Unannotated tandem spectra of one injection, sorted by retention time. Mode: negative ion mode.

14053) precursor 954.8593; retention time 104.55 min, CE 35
[(938.992, 100) (938.362, 36) (700.628, 83) (699.618, 31)]

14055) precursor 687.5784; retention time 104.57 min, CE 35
[(671.088, 5) (642.705, 100) (641.973, 44)]

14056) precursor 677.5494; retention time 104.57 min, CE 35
[(659.741, 65) (659.103, 21) (649.670, 3) (641.551, 21) (639.421, 6) (634.819, 4) (633.736, 24) (632.838, 21) (632.235, 5) (631.426, 19) (619.758, 14) (617.578, 13) (616.503, 3) (615.640, 30) (614.624, 6) (613.051, 100) (603.386, 6) (593.044, 58) (591.732, 7) (531.637, 3) (529.100, 4) (465.381, 3)]

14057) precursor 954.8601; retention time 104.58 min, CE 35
[(938.823, 100) (700.705, 71) (699.639, 27)]

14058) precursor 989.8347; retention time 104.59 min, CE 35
[(972.634, 60) (971.771, 100) (924.633, 16) (918.559, 15) (888.071, 65) (833.781, 11) (823.445, 42) (821.109, 11) (799.855, 35) (779.887, 37) (776.566, 27) (724.150, 79)]

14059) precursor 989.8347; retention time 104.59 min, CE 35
[(972.780, 56) (963.615, 100) (946.787, 28) (846.315, 31) (680.684, 34) (675.616, 28) (654.179, 79) (540.370, 55) (520.284, 23) (437.345, 10)]

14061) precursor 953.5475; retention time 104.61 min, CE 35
[(938.448, 3) (937.826, 100) (699.591, 68)]

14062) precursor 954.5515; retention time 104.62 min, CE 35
[(938.982, 24) (937.847, 100) (700.682, 14) (699.613, 84)]

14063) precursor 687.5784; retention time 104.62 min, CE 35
[(643.747, 3) (642.736, 100) (642.059, 20) (641.444, 10)]

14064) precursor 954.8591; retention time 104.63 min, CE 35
[(938.906, 100) (700.692, 59) (699.662, 27)]

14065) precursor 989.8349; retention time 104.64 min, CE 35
[(971.773, 28) (970.856, 28) (951.847, 28) (945.436, 85) (934.385, 23) (889.441, 100) (882.068, 25) (835.272, 45) (817.702, 65) (811.005, 43) (792.098, 60) (761.677, 53) (738.045, 32) (734.297, 20) (701.306, 40) (699.879, 77) (302.207, 55)]

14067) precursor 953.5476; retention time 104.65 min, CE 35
[(937.945, 100) (699.548, 77)]

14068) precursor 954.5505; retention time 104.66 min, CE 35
[(938.848, 18) (937.810, 100) (700.712, 12) (699.573, 86)]

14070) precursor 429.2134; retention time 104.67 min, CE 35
[(414.291, 27) (411.346, 100) (409.286, 6) (396.343, 10) (393.284, 22) (176.923, 8) (175.921, 12) (161.916, 6) (160.882, 10) (159.880, 4) (158.935, 13) (143.932, 12) (142.925, 3)]

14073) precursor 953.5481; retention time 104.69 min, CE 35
[(937.899, 100) (699.617, 66)]

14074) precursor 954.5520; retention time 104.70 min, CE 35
[(938.931, 26) (937.887, 100) (700.702, 16) (699.644, 91)]

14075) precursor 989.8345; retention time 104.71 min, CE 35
[(971.850, 100) (955.129, 15) (934.854, 24) (933.108, 13) (765.645, 13) (706.570, 98) (671.791, 25) (532.563, 18)]

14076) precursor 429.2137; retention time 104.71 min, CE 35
[(414.405, 19) (413.765, 4) (411.223, 100) (399.228, 4) (396.218, 9) (393.334, 19) (385.323, 3) (176.935, 5) (175.954, 9) (161.969, 6) (160.869, 8) (158.967, 13) (143.884, 9)]

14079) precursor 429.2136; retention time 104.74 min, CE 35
[(414.321, 16) (411.246, 100) (410.392, 9) (409.014, 4) (396.464, 6) (395.714, 4) (393.404, 18) (392.726, 3) (176.922, 7) (175.962, 10) (161.887, 5) (160.947, 7) (159.860, 4) (158.895, 10) (143.853, 9) (143.137, 3)]

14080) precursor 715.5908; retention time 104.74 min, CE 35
[(699.688, 100) (461.374, 42)]

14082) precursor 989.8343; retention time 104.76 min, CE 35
[(973.823, 53) (954.767, 52) (938.025, 62) (936.775, 60) (932.863, 19) (930.869, 51) (929.949, 58) (892.388, 30) (888.988, 77) (885.186, 91) (878.874, 33) (869.857, 81) (815.389, 100) (743.953, 21) (736.006, 60) (732.639, 72) (565.846, 30)]

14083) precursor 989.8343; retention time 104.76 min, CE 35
[(973.645, 92) (953.883, 100) (947.900, 31) (937.920, 74) (920.093, 9) (913.745, 9) (850.383, 16) (847.745, 49) (832.192, 18) (787.578, 14) (760.128, 14) (735.871, 16) (733.703, 56) (718.034, 28) (633.648, 21) (561.581, 9) (530.558, 41) (523.421, 25) (374.984, 15)]

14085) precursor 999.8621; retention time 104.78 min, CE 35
[(983.029, 100) (982.000, 97) (980.220, 13) (955.762, 27) (911.927, 68) (909.882, 41) (903.395, 35) (830.298, 19) (795.661, 19) (791.183, 31) (747.414, 35) (745.670, 19) (613.410, 32)]

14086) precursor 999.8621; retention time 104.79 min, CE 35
[(984.836, 21) (983.595, 50) (966.919, 48) (963.420, 55) (958.024, 75) (941.038, 43) (940.305, 18) (815.701, 100) (790.689, 77) (699.626, 45) (685.899, 15) (682.086, 74)]

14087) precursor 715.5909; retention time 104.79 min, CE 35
[(699.616, 100) (669.517, 3) (461.333, 43)]

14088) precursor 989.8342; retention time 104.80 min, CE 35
[(973.806, 72) (973.054, 72) (963.940, 35) (962.577, 23) (961.832, 7) (955.550, 20) (948.131, 10) (946.001, 35) (945.000, 10) (937.722, 26) (931.689, 50) (929.834, 100) (919.507, 5) (873.724, 13) (849.496, 17) (845.730, 11) (785.720, 18) (781.656, 12) (760.359, 28) (727.541, 28) (717.483, 17) (695.693, 17) (533.871, 43) (492.703, 12) (282.980, 15)]

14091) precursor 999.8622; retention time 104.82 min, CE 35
[(982.701, 68) (981.621, 80) (980.035, 100) (963.701, 80) (953.981, 73) (911.756, 66) (906.426, 55) (880.069, 20) (797.957, 80) (791.520, 57) (783.077, 60) (771.342, 43) (757.616, 26) (743.831, 40) (561.123, 51)]

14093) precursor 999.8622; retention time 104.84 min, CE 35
[(982.484, 87) (981.097, 14) (956.449, 49) (955.755, 100) (939.693, 94) (902.929, 26) (898.822, 28) (858.903, 24) (792.575, 12) (780.745, 21) (634.906, 53) (618.258, 12) (414.340, 46) (411.224, 77) (331.124, 11)]

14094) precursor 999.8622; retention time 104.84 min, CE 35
[(997.774, 22) (980.828, 100) (973.624, 26) (965.990, 50) (965.297, 76) (958.262, 25) (944.039, 18) (941.982, 51) (939.585, 64) (929.747, 32) (897.598, 45) (887.547, 59) (869.797, 20) (843.767, 60) (832.739, 15) (831.823, 26) (777.552, 66) (760.075, 18) (739.369, 35) (606.896, 18) (605.724, 19) (565.714, 23) (417.505, 52) (409.285, 15)]

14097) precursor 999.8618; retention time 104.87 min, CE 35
[(983.044, 43) (981.735, 88) (955.691, 61) (940.753, 22) (938.651, 100) (921.591, 27) (909.887, 57) (744.742, 23) (677.707, 31) (662.568, 52) (537.516, 37)]

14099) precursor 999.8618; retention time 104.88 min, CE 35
[(982.478, 100) (980.614, 23) (956.782, 55) (945.989, 38) (941.011, 67) (926.869, 52) (920.640, 55) (913.542, 38) (839.768, 18) (810.219, 62) (745.484, 16) (545.663, 20) (337.178, 61)]

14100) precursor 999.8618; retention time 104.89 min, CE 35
[(983.878, 49) (957.684, 92) (956.542, 100) (947.618, 48) (895.946, 32) (873.898, 36) (827.826, 25) (817.774, 49) (768.911, 26) (762.349, 25) (663.751, 24) (657.374, 22) (607.630, 29) (547.690, 24) (538.588, 35) (495.111, 35)]

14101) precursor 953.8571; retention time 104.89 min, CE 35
[(937.838, 100) (699.610, 79)]

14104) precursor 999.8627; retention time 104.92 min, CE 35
[(982.717, 100) (981.934, 39) (913.894, 22) (886.509, 18) (882.674, 38) (853.006, 60) (826.804, 16) (798.539, 53) (740.686, 20) (676.466, 28) (646.405, 15) (643.608, 62) (551.865, 16)]

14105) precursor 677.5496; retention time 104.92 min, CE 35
[(660.671, 4) (659.717, 100) (659.020, 17) (641.451, 32) (633.737, 30) (632.903, 26) (631.561, 20) (619.479, 8) (618.776, 4) (617.503, 12) (615.644, 51) (614.884, 9) (613.002, 63) (608.683, 3) (605.051, 6) (603.873, 5) (597.457, 3) (593.131, 38) (589.709, 4) (578.354, 4) (575.767, 3) (521.487, 4) (493.133, 4) (472.927, 3)]

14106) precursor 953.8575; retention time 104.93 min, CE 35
[(937.969, 100) (937.361, 5) (699.669, 82)]

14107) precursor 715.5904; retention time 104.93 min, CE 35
[(699.609, 100) (669.587, 4) (461.335, 41)]

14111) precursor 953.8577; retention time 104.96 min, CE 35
[(937.809, 100) (699.584, 71)]

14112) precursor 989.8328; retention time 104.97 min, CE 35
[(975.747, 48) (972.222, 75) (971.544, 51) (959.707, 18) (945.690, 100) (944.013, 23) (937.974, 39) (929.985, 22) (915.368, 18) (863.708, 37) (858.167, 22) (768.511, 23) (737.253, 24) (733.699, 29) (649.352, 13) (451.479, 16)]

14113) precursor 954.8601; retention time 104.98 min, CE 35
[(938.922, 100) (700.531, 56) (699.514, 24)]

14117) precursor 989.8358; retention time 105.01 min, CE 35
[(973.083, 16) (971.562, 100) (962.653, 8) (955.285, 18) (953.487, 9) (929.491, 23) (886.997, 10) (886.005, 14) (875.727, 16) (874.264, 14) (873.147, 17) (847.794, 10) (789.725, 33) (745.643, 14) (675.222, 15) (663.186, 47) (645.063, 19) (551.694, 8) (549.753, 10) (531.540, 18) (529.623, 25)]

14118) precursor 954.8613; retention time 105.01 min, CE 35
[(938.833, 100) (700.688, 57) (699.674, 15)]

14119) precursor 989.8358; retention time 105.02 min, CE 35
[(973.847, 100) (947.879, 25) (939.987, 38) (917.924, 13) (877.353, 47) (827.875, 9) (735.604, 23) (721.651, 20) (709.314, 35) (596.282, 16) (557.383, 9) (444.856, 36) (379.042, 7)]

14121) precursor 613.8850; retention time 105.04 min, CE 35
[(595.514, 100) (367.088, 45)]

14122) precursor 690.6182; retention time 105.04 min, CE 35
[(672.451, 29) (591.713, 100) (231.196, 50)]

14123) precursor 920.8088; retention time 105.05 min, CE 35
[(905.388, 100) (902.805, 35) (774.079, 19) (719.635, 44) (649.220, 37) (531.705, 45) (487.282, 17) (482.309, 18)]

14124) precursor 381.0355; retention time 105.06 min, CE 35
[(354.112, 71) (337.361, 60) (336.191, 100) (334.861, 93) (296.861, 48)]

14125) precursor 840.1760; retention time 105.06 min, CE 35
[(823.783, 100)]

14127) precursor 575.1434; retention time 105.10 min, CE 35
[(531.035, 100) (519.135, 6) (501.150, 16) (457.276, 3)]

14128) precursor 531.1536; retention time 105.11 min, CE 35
[(519.098, 32) (501.069, 100) (487.177, 8) (475.178, 15) (457.207, 39)]

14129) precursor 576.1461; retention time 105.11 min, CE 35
[(532.064, 34) (531.133, 100) (519.133, 5) (502.194, 6) (501.141, 15)]

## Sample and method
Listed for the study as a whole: Petroselinum crispum, blank sample
MS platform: LTQ-FT (Thermo Fisher Scientific)
Sample: cultivar: Paramount; treatment: greenhouse grown; organism: Petroselinum crispum
Title: LC-MS analysis of parsley
Repository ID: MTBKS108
